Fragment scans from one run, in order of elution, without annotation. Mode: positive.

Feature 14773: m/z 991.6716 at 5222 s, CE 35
High (50-100%): 496.4069, 497.3746
Mid (15-50%): 478.3652, 479.4701
Low (0-15%): 510.2706, 511.4200, 599.2740, 600.3182, 933.7067

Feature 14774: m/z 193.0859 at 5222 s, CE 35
High (50-100%): 160.9802

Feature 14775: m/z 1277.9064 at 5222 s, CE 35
High (50-100%): 782.4690
Mid (15-50%): 478.5495, 496.3776
Low (0-15%): 510.5059, 796.6270, 885.3867, 1218.7500

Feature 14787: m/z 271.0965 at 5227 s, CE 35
High (50-100%): 203.0010

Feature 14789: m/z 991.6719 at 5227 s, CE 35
High (50-100%): 496.3529, 497.3631
Mid (15-50%): 478.3666, 479.3809
Low (0-15%): 510.4041, 599.1768, 600.3887

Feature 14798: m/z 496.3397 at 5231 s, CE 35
High (50-100%): 478.3267
Mid (15-50%): 184.0040

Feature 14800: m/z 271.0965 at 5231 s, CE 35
High (50-100%): 203.0176

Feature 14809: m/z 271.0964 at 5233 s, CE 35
High (50-100%): 203.0524

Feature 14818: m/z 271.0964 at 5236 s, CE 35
High (50-100%): 202.9837, 204.0043

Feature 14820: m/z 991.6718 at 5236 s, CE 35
High (50-100%): 496.3684, 497.4613
Mid (15-50%): 478.4146, 479.4808
Low (0-15%): 510.4616, 511.5207, 599.2729, 600.3844

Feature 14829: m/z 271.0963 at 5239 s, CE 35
High (50-100%): 203.9940
Mid (15-50%): 202.9817

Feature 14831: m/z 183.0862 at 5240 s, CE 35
High (50-100%): 147.0068, 165.0274
Low (0-15%): 110.9962, 123.0779, 128.9893

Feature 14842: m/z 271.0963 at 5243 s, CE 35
High (50-100%): 203.9255
Mid (15-50%): 202.9914

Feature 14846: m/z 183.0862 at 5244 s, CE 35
High (50-100%): 146.9642, 164.9531
Low (0-15%): 123.0593, 128.9805, 138.9289, 155.0811, 168.1498

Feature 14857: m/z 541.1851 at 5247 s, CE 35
High (50-100%): 239.0742, 313.3716
Mid (15-50%): 257.2208, 405.3791, 448.3087, 481.2873, 522.4097, 523.2753
Low (0-15%): 192.9107, 248.9898, 277.3113, 295.3051, 309.2692, 325.0927, 334.7111, 351.2551, 353.0828, 368.4196, 381.0795, 394.9594, 409.0541, 425.4653, 431.4560, 441.5195, 449.3582, 452.6721, 467.1256, 504.4550

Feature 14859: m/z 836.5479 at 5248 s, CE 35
High (50-100%): 313.3412, 541.2534, 575.5881
Mid (15-50%): 337.3893, 565.2850
Low (0-15%): 305.2163, 467.1719, 480.3499, 539.3291, 540.5289, 803.5831, 821.2719

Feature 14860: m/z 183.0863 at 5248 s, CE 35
High (50-100%): 146.9481, 165.0366
Mid (15-50%): 155.0823
Low (0-15%): 105.0075, 123.0873, 129.0104, 138.8938, 141.1208, 168.1171

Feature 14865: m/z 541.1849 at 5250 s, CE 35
High (50-100%): 257.2246, 313.3753, 522.6712
Mid (15-50%): 193.0300, 239.0518, 266.9305, 337.1734, 405.2315, 448.4319, 481.4031, 482.3206, 494.2049, 523.2934
Low (0-15%): 268.3378, 289.1870, 312.3411, 314.3155, 320.3791, 324.7393, 339.1881, 348.1694, 389.3839, 407.3795, 409.4288, 473.0297, 483.4666, 484.4651, 506.8507

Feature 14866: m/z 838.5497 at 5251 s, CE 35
High (50-100%): 541.2856, 575.5349
Mid (15-50%): 337.3016, 565.3104, 803.4586
Low (0-15%): 263.2649, 291.3442, 314.3376, 331.0178, 339.1434, 455.5095, 467.3188, 576.7904, 577.5680, 820.3677, 821.3395

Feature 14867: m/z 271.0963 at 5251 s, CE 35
High (50-100%): 204.9405
Mid (15-50%): 204.0049
Low (0-15%): 203.1943

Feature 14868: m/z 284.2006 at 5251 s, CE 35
High (50-100%): 157.0059
Mid (15-50%): 130.0468, 155.9937, 256.1444
Low (0-15%): 122.0482, 158.1003, 168.0403, 170.0192, 172.0688, 185.0393, 186.0646, 198.1656, 199.1214, 200.1237, 242.2360, 254.1587, 266.2261

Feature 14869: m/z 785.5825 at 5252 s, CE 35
High (50-100%): 644.6281
Mid (15-50%): 623.5231
Low (0-15%): 265.3319, 349.3823, 387.3959, 388.4341, 451.3673, 483.1757, 522.4481, 586.3541, 638.3388, 643.4385, 649.9421, 655.2457, 672.4843, 687.6943, 725.5045

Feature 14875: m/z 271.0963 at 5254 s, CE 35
High (50-100%): 203.0256

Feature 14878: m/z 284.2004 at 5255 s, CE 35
High (50-100%): 157.0188
Mid (15-50%): 129.9410, 156.0579, 200.0292, 256.1910
Low (0-15%): 122.0210, 158.0903, 168.1325, 170.1448, 172.0771, 184.0731, 185.0716, 186.0961, 198.1525, 199.0814, 213.0766, 214.0833, 242.1785, 254.1685, 266.2267

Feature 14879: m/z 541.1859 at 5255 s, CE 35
High (50-100%): 239.1286, 522.4747, 523.4156
Mid (15-50%): 237.0566, 257.2866, 267.2080, 299.2309, 355.3697, 371.6582, 375.3049, 427.4027, 448.4559, 467.3026, 496.4420
Low (0-15%): 187.0264, 193.0170, 208.7726, 236.1694, 261.1320, 311.1906, 312.2106, 323.1111, 365.2638, 369.1585, 409.3452, 429.3425, 483.8332, 504.4611

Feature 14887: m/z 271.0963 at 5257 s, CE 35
High (50-100%): 203.0562

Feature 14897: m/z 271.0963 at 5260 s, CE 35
High (50-100%): 202.9707

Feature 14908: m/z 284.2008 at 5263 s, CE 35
High (50-100%): 157.0220
Mid (15-50%): 129.9462, 155.9552, 200.0573, 256.1511
Low (0-15%): 122.0258, 144.0799, 158.0715, 168.0957, 170.0547, 171.1237, 172.1299, 176.2243, 182.0887, 183.1047, 184.0173, 185.0110, 186.0548, 198.1462, 199.1504, 213.1941, 214.2122, 242.2500, 254.2006, 266.1868

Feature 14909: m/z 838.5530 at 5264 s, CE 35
High (50-100%): 313.2778, 541.2233, 575.5355
Mid (15-50%): 337.3333, 565.3128
Low (0-15%): 314.1831, 315.3923, 331.3072, 354.9972, 467.2430, 539.3098, 540.1698, 577.4597, 593.3615, 612.3583, 767.4730, 779.6075, 802.9354, 803.5902, 820.7216, 821.6412

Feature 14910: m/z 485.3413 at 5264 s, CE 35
High (50-100%): 457.4246, 467.4593
Mid (15-50%): 343.2498, 357.2412, 359.3657, 373.0835, 386.2298, 387.3596
Low (0-15%): 233.1662, 247.0694, 254.9541, 257.1371, 259.1722, 269.3384, 271.1694, 275.1763, 283.1902, 303.3079, 315.3163, 319.1427, 331.3287, 341.3532, 355.1780, 358.2496, 368.7858, 429.1038, 439.4766, 443.3713

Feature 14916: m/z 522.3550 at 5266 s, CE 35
High (50-100%): 183.9537, 504.3736

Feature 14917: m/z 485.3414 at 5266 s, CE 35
High (50-100%): 457.4865, 467.4282
Mid (15-50%): 243.1616, 259.2439, 331.3347, 341.3124, 343.3107, 357.3093, 359.2927, 369.3192, 373.4121, 387.3005, 401.3535, 439.4196
Low (0-15%): 215.1377, 217.0645, 231.2715, 233.1762, 245.2788, 261.2370, 269.2425, 281.2795, 283.1261, 315.3016, 317.2740, 375.4283, 383.4572, 400.3052

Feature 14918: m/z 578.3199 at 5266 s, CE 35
High (50-100%): 237.0936, 265.0033, 470.9081
Mid (15-50%): 177.0323, 208.9229, 220.8639, 249.0909, 251.1159, 253.0485, 280.9844, 309.0156
Low (0-15%): 165.0602, 191.0539, 206.9412, 234.8929, 278.7863, 296.9925, 324.8673, 336.9879, 340.8477, 352.8280, 368.9871, 394.9341, 468.3683, 469.0526, 470.2222, 559.4245, 560.3179

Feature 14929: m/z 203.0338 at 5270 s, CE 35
High (50-100%): 158.9543
Mid (15-50%): 131.0269, 147.0157, 175.0251

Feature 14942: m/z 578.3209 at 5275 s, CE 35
High (50-100%): 237.1527, 264.9333, 471.0623
Mid (15-50%): 177.0037, 209.0081, 220.9737, 252.9625, 281.0297, 308.9464, 325.1004, 352.8448
Low (0-15%): 165.0166, 190.9664, 207.0457, 223.0052, 249.1078, 251.1280, 263.0708, 292.9446, 296.7114, 340.6710, 369.2019, 428.6977, 452.3998, 468.7265, 470.2957, 559.6093, 560.5991

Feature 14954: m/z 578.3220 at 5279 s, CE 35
High (50-100%): 220.9396, 237.1251, 265.1034, 470.9500
Mid (15-50%): 165.0394, 177.0204, 208.9964, 249.0209, 251.1216, 252.8784, 280.9097, 308.8885, 324.9941
Low (0-15%): 190.9954, 207.0376, 219.1079, 263.0757, 278.9864, 296.7555, 336.8281, 340.9316, 350.9435, 352.9435, 428.6691, 468.9640, 470.1448, 559.4496, 560.3915

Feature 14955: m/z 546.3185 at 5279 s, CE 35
High (50-100%): 405.3929
Mid (15-50%): 528.2662
Low (0-15%): 319.2094, 337.1818, 503.2485

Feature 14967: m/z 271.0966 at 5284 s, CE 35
High (50-100%): 203.0201

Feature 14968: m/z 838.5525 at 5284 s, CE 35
High (50-100%): 313.3624, 337.3307, 541.1854, 575.4390
Mid (15-50%): 565.2764
Low (0-15%): 263.2637, 314.3378, 331.1040, 355.1926, 467.2228, 491.2032, 539.2075, 564.5256, 577.5726, 593.5375, 610.3154, 803.3961, 821.2324

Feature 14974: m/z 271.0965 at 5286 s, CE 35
High (50-100%): 202.9890

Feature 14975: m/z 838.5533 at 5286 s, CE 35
High (50-100%): 313.2556, 541.4151, 575.5103
Mid (15-50%): 337.2897, 565.3049, 803.3113
Low (0-15%): 263.1535, 331.1065, 467.1846, 491.0178, 539.1378, 540.4891, 564.7019, 577.6356, 593.6334, 610.2614, 756.6851, 820.3416

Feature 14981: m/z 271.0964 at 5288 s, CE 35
High (50-100%): 202.9740

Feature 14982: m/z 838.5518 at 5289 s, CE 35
High (50-100%): 337.3885, 541.2722, 565.2386, 575.5875
Mid (15-50%): 803.2462
Low (0-15%): 245.1610, 263.2911, 355.1098, 467.4751, 491.4359, 539.3727, 560.5275, 593.4766, 610.3138, 712.3188, 719.8301, 821.3395

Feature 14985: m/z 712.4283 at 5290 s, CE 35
High (50-100%): 515.3583, 599.5701
Mid (15-50%): 307.2842, 600.5621
Low (0-15%): 283.2003, 533.0091, 570.1070, 693.6600, 694.4679

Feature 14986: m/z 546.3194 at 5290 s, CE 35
High (50-100%): 405.3220
Low (0-15%): 319.3026, 337.3682, 528.4196

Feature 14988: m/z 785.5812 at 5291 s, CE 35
High (50-100%): 644.5405
Low (0-15%): 331.1796, 387.3148, 388.3744, 415.3325, 455.0967, 503.2605, 523.4731, 595.3212, 600.5650, 619.0866, 643.3848, 767.3544

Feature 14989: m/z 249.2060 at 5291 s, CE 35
High (50-100%): 172.9666
Mid (15-50%): 114.8725
Low (0-15%): 100.9665, 104.8858, 116.9555, 122.0203, 122.9870, 174.9809, 216.2497, 231.0561

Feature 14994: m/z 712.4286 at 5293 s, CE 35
High (50-100%): 515.3272
Mid (15-50%): 599.5552, 600.6054
Low (0-15%): 283.3234, 307.2220, 423.4045, 449.5519, 514.7246, 532.2494, 532.9180, 570.4488, 694.1060

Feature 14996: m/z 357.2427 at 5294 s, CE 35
High (50-100%): 191.0676, 259.2291, 338.7450, 339.3688
Mid (15-50%): 257.2015, 273.1363
Low (0-15%): 149.1285, 151.0055, 153.0308, 161.0406, 165.0985, 175.0963, 177.0804, 187.0479, 189.1064, 205.0739, 207.1960, 221.1502, 229.0680, 231.2196, 239.0507, 241.2112, 247.2031, 269.1928, 283.2339, 301.1584, 312.3796, 325.2749

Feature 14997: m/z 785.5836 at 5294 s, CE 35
High (50-100%): 644.0722, 644.6815
Low (0-15%): 283.2722, 290.1289, 314.1545, 320.6907, 353.0890, 369.0734, 374.4515, 381.4441, 387.3094, 388.3278, 503.8557, 504.8173, 528.3427, 576.4794, 600.3633, 619.5872, 623.5526, 655.6357, 687.5515, 725.7383, 731.6995, 738.8453, 742.4421, 749.4863, 766.5277, 767.6145

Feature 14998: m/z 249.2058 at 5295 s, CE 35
High (50-100%): 172.9766
Mid (15-50%): 114.8456, 231.0517
Low (0-15%): 100.8952, 105.0068, 116.9890, 121.9761, 123.0668, 175.0242, 216.1055

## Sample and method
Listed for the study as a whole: Petroselinum crispum, blank sample
Instrument: LTQ-FT (Thermo Fisher Scientific)
Sample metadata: cultivar: Paramount; treatment: greenhouse grown, 34S labeled; tissue: shoot; organism: Petroselinum crispum
Data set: LC-MS analysis of parsley
